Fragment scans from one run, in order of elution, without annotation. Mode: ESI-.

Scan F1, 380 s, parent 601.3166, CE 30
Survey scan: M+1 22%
426.2302 : 223
500.2663 : 138
557.2977 : 924
583.3266 : 112
601.3110 : 999

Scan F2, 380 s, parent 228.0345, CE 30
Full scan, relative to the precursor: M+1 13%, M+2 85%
74.0265 : 116
102.0584 : 954
126.9890 : 152
128.0332 : 839
146.0521 : 81
166.0312 : 999

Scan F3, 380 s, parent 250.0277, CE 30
168.0231 : 999
168.0366 : 333

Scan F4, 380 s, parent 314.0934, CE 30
102.0568 : 149
128.0323 : 301
146.0467 : 999
168.0279 : 861

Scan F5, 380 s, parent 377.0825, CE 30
161.0429 : 999
265.0295 : 513

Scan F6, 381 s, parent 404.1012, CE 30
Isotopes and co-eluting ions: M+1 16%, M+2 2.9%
61.9884 : 999

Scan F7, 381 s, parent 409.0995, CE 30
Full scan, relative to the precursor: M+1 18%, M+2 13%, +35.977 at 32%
365.1151 : 999

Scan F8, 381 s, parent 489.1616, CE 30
102.0580 : 12
128.0358 : 96
145.0665 : 85
146.0449 : 999
147.0353 : 50
147.0484 : 233
147.0578 : 53

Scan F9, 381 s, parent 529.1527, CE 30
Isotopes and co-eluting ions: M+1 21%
145.0963 : 10
146.0494 : 29
205.0721 : 23
247.0706 : 50
338.0581 : 7
414.2835 : 16
469.1117 : 52
469.1558 : 35
469.1816 : 26
529.1590 : 999

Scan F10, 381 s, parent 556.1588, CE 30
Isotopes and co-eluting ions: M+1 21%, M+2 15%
214.0492 : 999

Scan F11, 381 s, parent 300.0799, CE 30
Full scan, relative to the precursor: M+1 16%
128.0415 : 476
146.0466 : 678
146.0531 : 931
168.0275 : 999

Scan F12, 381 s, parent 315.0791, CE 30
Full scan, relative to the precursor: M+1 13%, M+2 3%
102.0553 : 136
128.0376 : 240
135.0296 : 96
145.0989 : 37
146.0445 : 999
168.0268 : 526
168.0494 : 40
248.9933 : 16
255.2396 : 173
279.0499 : 35
297.0666 : 36

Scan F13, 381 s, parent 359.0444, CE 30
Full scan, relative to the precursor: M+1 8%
100.0416 : 96
168.0285 : 999
359.0423 : 699

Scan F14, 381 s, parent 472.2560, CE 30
127.0507 : 539
146.0589 : 866
437.2111 : 999

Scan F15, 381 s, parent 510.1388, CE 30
168.0316 : 999
168.0739 : 148

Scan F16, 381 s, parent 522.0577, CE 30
353.0146 : 666
353.0336 : 999

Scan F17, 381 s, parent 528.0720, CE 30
146.0457 : 999
337.0365 : 379
337.0540 : 632
359.0304 : 392
359.0490 : 392
359.0610 : 261
399.1729 : 138
413.2908 : 420
528.0780 : 633

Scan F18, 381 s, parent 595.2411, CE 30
142.0507 : 17
443.2706 : 22
593.3730 : 25
595.2458 : 999

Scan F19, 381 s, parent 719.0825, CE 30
146.0457 : 999
337.0592 : 737
455.1374 : 202
550.0492 : 388
550.0711 : 332
569.1658 : 507

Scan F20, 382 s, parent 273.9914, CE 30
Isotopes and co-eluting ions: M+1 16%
168.0325 : 999

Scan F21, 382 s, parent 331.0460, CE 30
59.0148 : 216
128.0396 : 796
146.0453 : 510
151.0108 : 691
202.0060 : 999
269.0449 : 692

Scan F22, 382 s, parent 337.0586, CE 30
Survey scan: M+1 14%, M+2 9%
59.0163 : 124
128.0315 : 433
146.0335 : 146
146.0464 : 999
168.0257 : 52
301.0208 : 210
319.0366 : 360

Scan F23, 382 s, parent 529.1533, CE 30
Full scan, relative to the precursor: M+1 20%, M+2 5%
205.0500 : 85
331.0889 : 20
338.0608 : 41
469.1367 : 65
529.1574 : 999

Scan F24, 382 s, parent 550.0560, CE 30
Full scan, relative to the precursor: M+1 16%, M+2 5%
359.0429 : 999
359.0677 : 599

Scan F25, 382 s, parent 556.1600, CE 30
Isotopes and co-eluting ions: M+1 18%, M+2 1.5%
214.0481 : 999

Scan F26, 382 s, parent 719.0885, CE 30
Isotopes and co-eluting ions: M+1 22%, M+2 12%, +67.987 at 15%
146.0428 : 164
337.0393 : 93
719.0890 : 999

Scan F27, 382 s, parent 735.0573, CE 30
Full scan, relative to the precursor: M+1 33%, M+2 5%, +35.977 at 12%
735.0506 : 999

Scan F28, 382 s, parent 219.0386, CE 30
58.0294 : 180
59.0147 : 999
75.0114 : 409
98.9993 : 470

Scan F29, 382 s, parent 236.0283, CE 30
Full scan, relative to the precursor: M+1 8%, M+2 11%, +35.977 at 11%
61.9892 : 999

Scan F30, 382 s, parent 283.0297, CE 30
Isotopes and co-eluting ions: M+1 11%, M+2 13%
59.0130 : 718
154.0167 : 483
203.0038 : 999
221.0134 : 695

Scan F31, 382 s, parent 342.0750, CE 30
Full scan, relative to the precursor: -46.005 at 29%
111.0072 : 368
113.0182 : 927
126.0632 : 587
162.0733 : 999

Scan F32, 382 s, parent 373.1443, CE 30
59.0159 : 95
61.9923 : 98
96.0132 : 122
127.0546 : 70
131.0736 : 213
145.0969 : 112
205.0491 : 267
233.0353 : 285
319.0746 : 999
337.0204 : 228

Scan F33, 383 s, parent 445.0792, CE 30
265.1488 : 999

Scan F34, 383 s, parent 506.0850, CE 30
127.0538 : 190
337.0552 : 542
359.0504 : 999
462.2120 : 181

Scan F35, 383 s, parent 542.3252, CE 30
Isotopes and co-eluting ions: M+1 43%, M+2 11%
427.3111 : 296
542.3322 : 999

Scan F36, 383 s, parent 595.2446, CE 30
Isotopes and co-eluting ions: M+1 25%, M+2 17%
171.0781 : 20
595.2532 : 999

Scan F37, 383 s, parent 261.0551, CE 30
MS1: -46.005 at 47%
80.9183 : 551
87.0075 : 999
99.0140 : 457
141.0070 : 182
161.0445 : 971
179.0551 : 205

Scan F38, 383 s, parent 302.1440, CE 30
72.9912 : 229
131.0800 : 102
154.0498 : 999
186.1286 : 244

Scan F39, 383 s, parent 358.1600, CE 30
124.0436 : 71
145.0974 : 999
168.0239 : 83
182.0494 : 86
273.9880 : 422

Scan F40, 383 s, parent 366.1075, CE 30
125.0255 : 81
142.0504 : 29
366.1043 : 999

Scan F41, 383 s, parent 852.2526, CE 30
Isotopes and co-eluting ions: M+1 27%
852.2203 : 173
852.2648 : 999
852.4510 : 154

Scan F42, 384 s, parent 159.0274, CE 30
59.0152 : 999
84.9433 : 109

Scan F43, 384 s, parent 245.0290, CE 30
99.0103 : 999
100.9304 : 144
116.9521 : 155
156.9491 : 180
183.0237 : 194

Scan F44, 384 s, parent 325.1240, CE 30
109.0404 : 41
127.0516 : 373
128.0369 : 60
145.0612 : 999

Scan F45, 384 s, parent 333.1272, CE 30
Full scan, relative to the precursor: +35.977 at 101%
109.0774 : 146
109.0816 : 58
126.0567 : 999
153.0645 : 138

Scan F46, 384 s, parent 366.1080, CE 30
186.0269 : 999

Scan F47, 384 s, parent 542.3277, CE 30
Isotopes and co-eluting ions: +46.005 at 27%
131.0509 : 23
427.2996 : 296
427.3141 : 42
542.3353 : 999

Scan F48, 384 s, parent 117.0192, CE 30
59.0156 : 307
99.9263 : 999

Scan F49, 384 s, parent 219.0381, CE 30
59.0153 : 999
98.9936 : 470
99.0082 : 235
181.0159 : 636

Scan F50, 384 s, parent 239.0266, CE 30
59.0143 : 999
87.0088 : 63
161.0450 : 46

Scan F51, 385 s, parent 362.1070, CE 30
102.0530 : 535
200.0568 : 999

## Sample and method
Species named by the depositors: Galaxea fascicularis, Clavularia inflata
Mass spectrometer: ABI Sciex 6600 TripleTOF
Study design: Two symbiotic corals, the stony coral Galaxea fascicularis and the soft coral Clavularia inflata, were exposed to acute heat stress (33 °C for 72 h) or kept at 27 °C. Whole holobiont metabolomes were compared to identify lineage-specific thermal responses.
Preparation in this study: Frozen holobiont ground, extracted with methanol/acetonitrile/water (2:2:1), dried, reconstituted in acetonitrile/water; HILIC (BEH Amide) LC-MS/MS on TripleTOF 6600, IDA, positive and negative modes.
Time: 72 h
Material: whole coral holobiont
Method: HILIC, negative mode
Treatment: heat stress (33 °C)
Study: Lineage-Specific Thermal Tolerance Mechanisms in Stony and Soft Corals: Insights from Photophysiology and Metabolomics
